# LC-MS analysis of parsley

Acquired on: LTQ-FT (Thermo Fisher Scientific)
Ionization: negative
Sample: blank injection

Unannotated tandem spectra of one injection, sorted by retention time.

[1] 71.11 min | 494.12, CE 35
'456.28': 1000; '458.26': 618; '457.25': 600; '455.21': 324; '475.98': 156; '447.77': 97; '448.61': 74; '479.19': 58; '430.93': 45; '450.95': 45; '476.73': 37; '409.28': 37; '311.06': 35; '431.87': 28; '419.99': 27; '477.45': 23; '450.21': 23

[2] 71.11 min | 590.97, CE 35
'545.16': 1000; '509.26': 775; '572.92': 690; '481.13': 679; '529.18': 335; '554.27': 237; '512.09': 188; '487.03': 173; '522.21': 170; '550.11': 137; '491.17': 130; '515.77': 125; '192.03': 111; '547.13': 95; '475.09': 95; '507.54': 91; '292.96': 90; '281.30': 84

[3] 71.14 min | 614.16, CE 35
'595.79': 1000; '570.48': 364; '542.07': 290; '545.97': 287; '224.08': 210; '585.55': 188; '513.58': 184; '517.48': 182; '518.20': 166; '568.23': 149; '588.61': 146; '614.46': 145; '577.59': 142; '578.39': 140; '315.39': 136; '337.42': 128; '522.08': 97; '239.85': 94

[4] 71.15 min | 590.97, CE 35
'481.18': 1000; '572.82': 769; '509.01': 526; '545.48': 436; '544.30': 258; '507.18': 234; '441.19': 139; '546.84': 113; '487.13': 100; '529.06': 78; '552.32': 75; '354.57': 62; '513.55': 61; '573.71': 58; '489.73': 54; '322.00': 52; '555.15': 49; '283.32': 46

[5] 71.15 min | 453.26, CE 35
'407.42': 1000; '435.33': 89; '200.84': 38; '417.32': 30; '409.40': 30

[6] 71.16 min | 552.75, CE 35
'456.29': 1000; '221.81': 689; '516.27': 314; '506.22': 204; '457.38': 182; '534.22': 173; '514.23': 172; '203.70': 172; '517.26': 116; '454.18': 49; '479.48': 46; '291.23': 45; '552.76': 44; '507.10': 36; '166.92': 35; '425.32': 32; '455.52': 32; '526.24': 30

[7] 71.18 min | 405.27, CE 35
'389.48': 1000; '361.30': 805; '310.87': 562; '343.24': 404; '388.82': 133; '329.48': 118; '292.90': 101; '363.36': 74; '339.16': 61; '322.80': 37; '391.84': 36; '294.05': 36; '371.29': 30; '325.46': 27; '237.08': 25; '347.17': 22

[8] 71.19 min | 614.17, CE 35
'575.39': 1000; '604.38': 836; '569.74': 822; '530.98': 464; '543.40': 409; '596.39': 390; '597.10': 353; '537.75': 346; '534.55': 332; '578.49': 249; '612.42': 244; '570.46': 235; '494.64': 231; '560.72': 210; '577.24': 188; '518.15': 183; '555.87': 166; '529.96': 166

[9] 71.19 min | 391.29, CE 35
'345.25': 1000; '373.14': 231; '327.35': 182; '355.16': 102; '322.95': 53; '347.05': 47; '346.23': 42; '370.92': 40; '299.42': 38; '285.02': 30; '337.22': 29; '329.23': 23; '302.20': 20

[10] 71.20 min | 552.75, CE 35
'456.23': 1000; '221.84': 958; '219.98': 136; '516.21': 135; '457.31': 125; '454.24': 94; '465.96': 89; '514.14': 87; '203.94': 86; '423.18': 75; '534.26': 71; '515.17': 68; '543.32': 67; '405.07': 61; '535.56': 61; '506.34': 55; '463.30': 50; '410.73': 44

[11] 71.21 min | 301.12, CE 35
'283.17': 1000; '257.18': 212; '256.25': 100; '255.10': 90; '285.30': 78; '265.32': 77; '213.02': 64; '232.82': 63; '259.26': 58; '243.15': 52; '270.91': 37; '241.26': 31; '286.97': 29; '272.20': 25; '284.50': 24

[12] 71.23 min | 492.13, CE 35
'456.34': 1000; '454.20': 430; '455.45': 368; '445.44': 82; '446.49': 42; '474.10': 23

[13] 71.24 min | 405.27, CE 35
'389.37': 1000; '361.17': 644; '310.98': 510; '343.34': 446; '329.46': 89; '363.12': 76; '312.08': 60; '293.15': 56; '387.50': 48; '309.06': 27; '339.08': 26; '369.83': 21; '353.31': 21

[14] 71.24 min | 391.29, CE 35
'345.27': 1000; '327.42': 215; '373.26': 162; '355.15': 82; '375.45': 61; '337.34': 37; '317.14': 27; '356.43': 27; '346.77': 26; '299.15': 26; '288.79': 22

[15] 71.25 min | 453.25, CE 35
'407.46': 1000; '397.29': 23; '434.97': 22

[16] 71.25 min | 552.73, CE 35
'456.23': 1000; '221.92': 595; '516.29': 278; '203.83': 181; '514.22': 152; '457.37': 126; '506.99': 88; '222.93': 76; '219.87': 72; '509.14': 51; '553.09': 43; '505.84': 41; '524.51': 37; '371.19': 37; '455.61': 36; '463.93': 34; '485.10': 31; '496.30': 30

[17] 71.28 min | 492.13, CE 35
'456.31': 1000; '454.25': 434; '455.22': 178; '445.32': 114; '446.30': 55; '473.63': 22

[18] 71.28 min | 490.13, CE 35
'454.29': 1000; '443.29': 51; '471.60': 34; '452.26': 31; '472.31': 26

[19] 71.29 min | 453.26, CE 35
'407.47': 1000; '435.05': 89; '409.42': 70; '200.89': 41

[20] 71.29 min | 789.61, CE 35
'703.10': 1000; '573.13': 977; '744.64': 921; '789.66': 889; '743.25': 849; '751.81': 724; '705.07': 699; '685.18': 606; '459.48': 579; '483.33': 553; '697.65': 523; '746.82': 431; '612.22': 354; '772.84': 302; '772.04': 275; '458.18': 264; '460.22': 232; '456.42': 191

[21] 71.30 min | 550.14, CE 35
'455.37': 1000; '219.93': 742; '454.70': 657; '515.31': 437; '201.93': 419; '220.81': 184; '504.97': 164; '536.59': 134; '202.97': 132; '533.49': 110; '513.25': 87; '453.52': 76; '437.46': 75; '409.03': 59; '501.10': 59; '461.42': 52; '167.80': 46; '532.84': 46

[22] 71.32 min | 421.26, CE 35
'357.36': 1000; '325.39': 604; '375.23': 587; '339.29': 534; '403.13': 219; '299.44': 124; '321.26': 108; '269.15': 91; '323.31': 72; '343.35': 65; '283.35': 64; '340.98': 58; '297.62': 56; '243.27': 55; '379.12': 54; '333.41': 50; '334.07': 49; '377.16': 44

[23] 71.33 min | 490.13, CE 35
'454.30': 1000; '453.65': 66; '444.25': 39; '443.55': 27

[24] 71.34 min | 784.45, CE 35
'454.21': 1000; '455.27': 409; '748.87': 69; '766.75': 59; '763.57': 57; '457.37': 47; '772.35': 45; '784.70': 39; '719.88': 39; '768.15': 38; '440.30': 34; '439.36': 33; '706.05': 26; '770.24': 23; '767.49': 23

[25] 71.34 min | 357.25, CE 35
'339.27': 1000; '341.28': 122; '323.25': 95; '311.02': 63; '312.87': 57; '315.18': 57; '257.01': 44; '271.19': 42; '285.40': 36; '283.31': 34; '313.71': 32; '311.78': 31; '170.97': 30; '287.31': 29; '340.03': 27; '356.90': 25; '301.53': 24; '200.91': 23

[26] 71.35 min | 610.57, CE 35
'514.34': 1000; '593.13': 962; '591.40': 834; '564.09': 817; '564.80': 747; '589.97': 380; '607.18': 338; '530.51': 300; '243.06': 272; '548.33': 243; '545.29': 223; '574.37': 207; '221.93': 185; '588.13': 168; '542.32': 164; '455.37': 163; '383.19': 159; '561.62': 136

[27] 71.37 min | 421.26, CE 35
'357.34': 1000; '339.36': 295; '374.68': 283; '325.22': 259; '403.14': 131; '342.87': 98; '385.20': 87; '341.49': 70; '377.02': 67; '375.50': 66; '379.36': 52; '350.57': 50; '237.80': 28; '376.17': 28; '321.31': 21; '293.13': 21; '185.01': 20

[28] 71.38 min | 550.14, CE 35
'454.29': 1000; '219.90': 691; '514.27': 308; '201.99': 141; '504.41': 62; '505.29': 48; '201.31': 47; '222.03': 42; '540.92': 29; '532.77': 24; '532.02': 23; '515.86': 23; '482.42': 23; '334.25': 22

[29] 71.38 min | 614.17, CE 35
'596.31': 1000; '509.05': 720; '605.87': 527; '568.24': 516; '576.15': 324; '595.62': 284; '514.46': 265; '550.05': 262; '328.83': 191; '444.27': 187; '523.85': 176; '612.09': 150; '551.59': 145; '443.10': 113; '471.69': 110; '554.29': 103; '454.42': 99; '410.49': 89

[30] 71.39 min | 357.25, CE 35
'339.27': 1000; '341.28': 201; '323.41': 94; '285.26': 94; '311.04': 89; '257.22': 72; '243.25': 49; '299.28': 47; '271.26': 47; '297.26': 47; '313.32': 45; '315.41': 42; '229.28': 37; '321.27': 35; '269.25': 31; '227.36': 31; '289.22': 23; '241.19': 23

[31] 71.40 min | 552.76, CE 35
'456.20': 1000; '221.90': 947; '516.32': 234; '515.38': 159; '203.73': 157; '454.21': 151; '514.14': 120; '457.43': 113; '505.84': 107; '477.97': 86; '516.95': 78; '459.83': 60; '400.31': 54; '455.21': 52; '219.91': 47; '552.97': 46; '405.92': 34; '479.17': 31

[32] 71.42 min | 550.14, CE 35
'454.33': 1000; '219.80': 607; '514.15': 395; '532.83': 181; '201.86': 140; '534.85': 94; '487.96': 44; '503.51': 41; '549.94': 40; '505.36': 37; '279.96': 36; '506.28': 33; '166.90': 32; '460.22': 28; '380.07': 24

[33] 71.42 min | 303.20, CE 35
'285.20': 1000; '287.30': 29

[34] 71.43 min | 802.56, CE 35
'742.43': 1000; '756.47': 264; '780.19': 187; '713.25': 163; '802.73': 152; '380.44': 112; '590.36': 105; '783.99': 99; '255.47': 78; '764.53': 78; '408.19': 54; '540.15': 34; '743.41': 29; '744.37': 29; '692.29': 27; '664.19': 25; '457.42': 21

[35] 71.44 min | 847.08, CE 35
'829.11': 1000; '719.30': 834; '747.44': 662; '800.95': 608; '516.30': 599; '778.60': 508; '287.04': 441; '515.08': 403; '618.45': 380; '824.29': 309; '831.64': 256; '784.44': 255; '843.92': 226; '627.93': 216; '815.40': 170; '580.53': 162; '532.21': 154; '846.86': 146

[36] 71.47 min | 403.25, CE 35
'357.32': 1000; '339.46': 325; '385.35': 93; '311.15': 60; '387.45': 56; '384.69': 56; '289.13': 54; '389.29': 39; '338.84': 39; '129.03': 37; '301.29': 35; '363.09': 34; '397.30': 33; '393.75': 33; '359.03': 31; '245.53': 26; '321.33': 24; '360.20': 22

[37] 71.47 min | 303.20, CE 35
'285.30': 1000; '287.27': 47

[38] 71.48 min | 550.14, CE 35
'456.24': 1000; '221.81': 769; '203.84': 177; '506.16': 150; '516.21': 145; '514.32': 125; '533.50': 98; '508.41': 89; '534.36': 73; '219.92': 69; '454.38': 49; '478.29': 44; '397.50': 43; '535.00': 38; '507.07': 33; '383.26': 31; '423.28': 31; '466.90': 30

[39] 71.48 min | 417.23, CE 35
'371.21': 1000; '353.40': 875; '399.21': 427; '373.37': 343; '307.50': 172; '335.44': 120; '341.18': 116; '381.26': 111; '331.64': 107; '345.36': 96; '150.90': 84; '284.25': 75; '337.34': 73; '379.11': 59; '162.81': 56; '327.26': 49; '349.00': 49; '317.20': 49

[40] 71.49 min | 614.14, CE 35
'596.44': 1000; '595.35': 804; '326.16': 377; '567.80': 288; '592.14': 280; '353.41': 242; '546.88': 182; '427.93': 143; '541.48': 135; '395.34': 123; '251.01': 108; '477.20': 108; '570.24': 99; '568.53': 98; '593.46': 89; '571.17': 83; '341.17': 78; '493.34': 78

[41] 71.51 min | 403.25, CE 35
'357.08': 1000; '339.38': 718; '385.28': 289; '359.53': 107; '374.89': 75; '173.11': 52; '397.35': 51; '335.08': 43; '261.08': 32; '233.10': 32; '321.51': 31; '357.76': 27; '395.35': 26; '289.18': 25; '249.36': 23; '307.25': 23; '399.41': 21

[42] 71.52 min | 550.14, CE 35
'456.33': 1000; '221.89': 739; '516.53': 128; '506.15': 110; '515.92': 105; '203.81': 84; '507.21': 70; '220.72': 69; '514.05': 68; '533.63': 66; '534.37': 61; '454.26': 50; '455.66': 48; '530.79': 36; '168.84': 29; '508.42': 29; '515.09': 24; '437.11': 24

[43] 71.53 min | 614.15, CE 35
'545.42': 1000; '568.09': 710; '595.26': 644; '596.07': 608; '570.48': 529; '415.54': 471; '517.13': 443; '578.14': 433; '561.93': 384; '576.51': 341; '540.21': 184; '613.96': 171; '311.21': 140; '542.53': 137; '235.22': 123; '440.28': 115; '281.22': 102; '550.31': 89

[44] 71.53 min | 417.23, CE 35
'353.25': 1000; '371.17': 417; '373.05': 324; '399.33': 281; '327.01': 175; '277.43': 151; '219.16': 128; '357.31': 105; '335.46': 97; '317.45': 91; '289.10': 81; '283.27': 79; '332.94': 71; '381.52': 65; '401.25': 65; '329.34': 63; '400.33': 56; '380.89': 51

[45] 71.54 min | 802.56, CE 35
'742.62': 1000; '756.08': 512; '723.91': 341; '279.09': 244; '607.40': 226; '651.29': 187; '759.39': 167; '668.28': 157; '764.84': 122; '652.21': 121; '508.45': 119; '784.16': 117; '794.61': 107; '766.61': 84; '734.05': 82; '727.05': 77; '574.60': 76; '785.54': 73

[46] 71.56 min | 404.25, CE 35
'358.31': 1000; '340.25': 635; '386.38': 580; '404.47': 259; '357.47': 258; '352.06': 243; '368.18': 209; '302.19': 102; '399.55': 96; '359.07': 93; '145.08': 84; '175.20': 82; '272.94': 81; '350.12': 69; '324.30': 67; '320.46': 66; '360.10': 46; '387.08': 43

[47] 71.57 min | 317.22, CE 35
'299.29': 1000; '273.04': 26

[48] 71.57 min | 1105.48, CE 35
'1083.68': 1000; '1019.84': 905; '995.78': 695; '1086.56': 382; '1058.89': 360; '1091.53': 347; '1087.26': 250; '1105.78': 249; '1105.13': 123

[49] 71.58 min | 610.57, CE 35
'593.13': 1000; '542.10': 477; '260.11': 327; '531.13': 326; '592.05': 304; '462.53': 260; '279.87': 235; '262.11': 222; '343.19': 209; '574.12': 195; '244.05': 185; '533.70': 181; '301.86': 172; '179.01': 158; '526.95': 149; '572.49': 143; '220.27': 135; '498.07': 131

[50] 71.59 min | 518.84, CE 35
'482.13': 1000; '483.18': 195; '499.66': 187; '455.22': 175; '472.32': 120; '456.54': 113; '475.34': 98; '446.19': 96; '454.35': 92; '427.34': 86; '500.36': 73; '501.64': 71; '447.13': 42; '496.62': 39; '467.44': 37; '480.18': 36; '390.93': 34; '428.58': 32

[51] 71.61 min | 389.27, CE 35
'371.41': 1000; '372.35': 210; '343.21': 157; '353.39': 86; '325.48': 71; '320.96': 62; '281.11': 60; '331.03': 59; '219.37': 43; '373.26': 37; '247.23': 36; '355.21': 36; '346.21': 35; '295.20': 35; '289.28': 34; '285.42': 33; '185.16': 28; '315.38': 27

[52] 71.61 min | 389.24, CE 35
'371.32': 1000; '343.07': 239; '372.43': 212; '373.39': 158; '353.30': 146; '289.14': 112; '275.18': 85; '261.30': 82; '301.16': 61; '325.16': 58; '338.93': 57; '247.16': 54; '315.38': 48; '329.31': 46; '346.03': 46; '233.15': 44; '185.17': 37; '343.92': 36

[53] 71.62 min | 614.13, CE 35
'595.40': 1000; '568.01': 762; '269.41': 547; '546.09': 521; '413.60': 467; '569.34': 409; '596.96': 326; '518.26': 251; '517.40': 243; '553.12': 220; '570.39': 204; '599.16': 183; '547.14': 167; '477.73': 160; '572.71': 158; '596.30': 158; '476.04': 153; '281.89': 153

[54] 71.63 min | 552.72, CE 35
'456.42': 1000; '221.85': 718; '455.81': 290; '203.89': 254; '516.26': 179; '534.27': 155; '454.28': 129; '514.30': 94; '457.36': 79; '336.91': 75; '407.28': 72; '233.80': 60; '507.21': 55; '479.04': 52; '552.97': 50; '222.85': 43; '219.84': 37; '220.78': 37

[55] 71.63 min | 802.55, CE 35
'742.57': 1000; '421.25': 104; '756.34': 98; '470.46': 75; '458.44': 74; '757.27': 63; '521.70': 59; '745.42': 51; '725.86': 50; '785.42': 49; '279.02': 46; '706.33': 41; '577.95': 37; '686.74': 34; '779.09': 31; '784.74': 30; '453.71': 29; '741.24': 27

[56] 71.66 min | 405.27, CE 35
'359.33': 1000; '341.40': 226; '387.18': 81; '368.93': 25

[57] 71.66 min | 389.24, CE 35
'371.30': 1000; '343.29': 271; '261.09': 156; '373.40': 110; '353.25': 101; '157.16': 89; '289.35': 76; '372.42': 75; '291.40': 65; '325.26': 60; '189.10': 53; '219.05': 48; '321.05': 43; '293.05': 40; '247.19': 35; '346.61': 32; '281.07': 30; '339.61': 30

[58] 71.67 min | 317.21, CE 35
'299.26': 1000; '271.02': 35

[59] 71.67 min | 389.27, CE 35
'371.27': 1000; '343.24': 384; '372.32': 200; '373.23': 156; '353.27': 156; '275.31': 147; '345.22': 112; '247.25': 107; '159.22': 63; '361.64': 58; '261.22': 56; '292.99': 53; '289.25': 42; '358.79': 42; '256.98': 42; '325.63': 35; '227.06': 35; '131.03': 35

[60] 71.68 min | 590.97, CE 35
'545.33': 1000; '481.08': 698; '572.25': 367; '544.31': 337; '553.18': 337; '509.20': 332; '494.65': 296; '572.92': 258; '522.92': 200; '529.24': 199; '507.25': 173; '533.42': 162; '547.05': 158; '501.20': 136; '502.87': 126; '245.83': 103; '497.11': 93; '222.16': 91

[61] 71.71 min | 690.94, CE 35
'644.25': 1000; '672.07': 420; '669.52': 359; '684.92': 328; '629.02': 298; '623.97': 221; '673.00': 219; '690.83': 198; '605.67': 187; '627.14': 171; '689.33': 146; '504.02': 143; '633.12': 124; '622.39': 116; '532.53': 108; '437.12': 102; '516.41': 90; '637.43': 83

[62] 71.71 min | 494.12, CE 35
'456.29': 1000; '458.31': 755; '457.22': 595; '455.44': 306; '447.36': 126; '475.74': 117; '442.27': 57; '448.28': 52; '408.27': 37; '465.73': 36; '425.87': 34; '485.01': 29; '429.57': 27; '460.43': 26

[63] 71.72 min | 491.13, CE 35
'454.26': 1000; '455.27': 374; '445.39': 160; '456.14': 62; '446.26': 20

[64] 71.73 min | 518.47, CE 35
'482.17': 1000; '483.10': 208; '446.35': 151; '456.38': 141; '472.40': 135; '500.02': 115; '449.88': 109; '480.12': 94; '481.04': 79; '509.14': 57; '411.15': 53; '424.95': 49; '490.16': 42; '391.16': 33; '390.54': 33; '412.17': 32; '503.20': 30; '475.15': 30

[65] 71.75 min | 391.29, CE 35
'345.31': 1000; '373.14': 162; '327.36': 94; '355.18': 70; '362.90': 43; '293.33': 30; '347.37': 28; '374.70': 25; '337.51': 24; '234.80': 21; '316.87': 21

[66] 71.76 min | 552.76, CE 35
'456.17': 1000; '221.97': 910; '516.33': 322; '221.37': 302; '203.98': 208; '514.45': 160; '506.27': 138; '534.44': 134; '456.93': 100; '507.41': 95; '508.33': 90; '219.98': 82; '457.53': 71; '203.34': 71; '469.22': 53; '454.34': 50; '411.02': 46; '313.97': 42

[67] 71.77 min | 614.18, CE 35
'546.33': 1000; '596.23': 827; '286.31': 826; '595.42': 688; '507.78': 620; '458.36': 535; '572.90': 461; '540.41': 418; '567.57': 404; '551.28': 389; '518.24': 367; '262.03': 348; '556.20': 313; '570.39': 303; '534.08': 249; '325.39': 192; '337.88': 174; '554.60': 158

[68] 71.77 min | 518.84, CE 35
'482.09': 1000; '456.31': 226; '483.17': 146; '475.22': 107; '446.32': 106; '444.58': 97; '504.13': 96; '455.33': 96; '383.11': 87; '480.40': 81; '501.22': 66; '472.14': 64; '500.45': 62; '447.20': 56; '391.25': 28; '464.46': 27; '256.76': 27; '491.91': 25

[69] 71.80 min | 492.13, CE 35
'456.33': 1000; '455.28': 544; '454.25': 509; '445.41': 205; '446.42': 74; '474.00': 57; '453.58': 43; '407.04': 30

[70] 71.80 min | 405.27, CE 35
'389.33': 1000; '361.14': 705; '343.40': 416; '311.03': 403; '329.39': 63; '292.98': 58; '363.40': 55; '312.03': 55; '325.53': 53; '390.05': 45; '371.16': 40; '364.16': 37; '334.06': 27; '294.06': 25

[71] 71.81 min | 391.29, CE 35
'345.21': 1000; '373.26': 193; '327.43': 86; '348.15': 83; '349.04': 50; '180.92': 39; '355.14': 30; '333.30': 27; '337.31': 25; '302.16': 24; '357.42': 23; '342.95': 22

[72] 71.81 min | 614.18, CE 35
'596.27': 1000; '440.50': 886; '591.02': 657; '596.96': 640; '568.68': 560; '559.94': 494; '608.73': 459; '567.90': 312; '584.32': 291; '529.63': 269; '561.55': 259; '225.13': 191; '556.44': 188; '550.82': 183; '455.31': 181; '410.98': 171; '325.51': 160; '452.17': 154

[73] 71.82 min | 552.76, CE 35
'456.25': 1000; '221.85': 415; '516.13': 277; '457.26': 272; '203.79': 201; '513.59': 185; '517.06': 103; '462.26': 80; '514.62': 79; '506.15': 78; '534.40': 75; '221.24': 67; '466.29': 59; '476.45': 55; '202.04': 46; '454.39': 41; '464.82': 35; '372.39': 33

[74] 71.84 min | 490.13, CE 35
'454.30': 1000; '452.23': 69; '472.47': 59; '443.31': 31
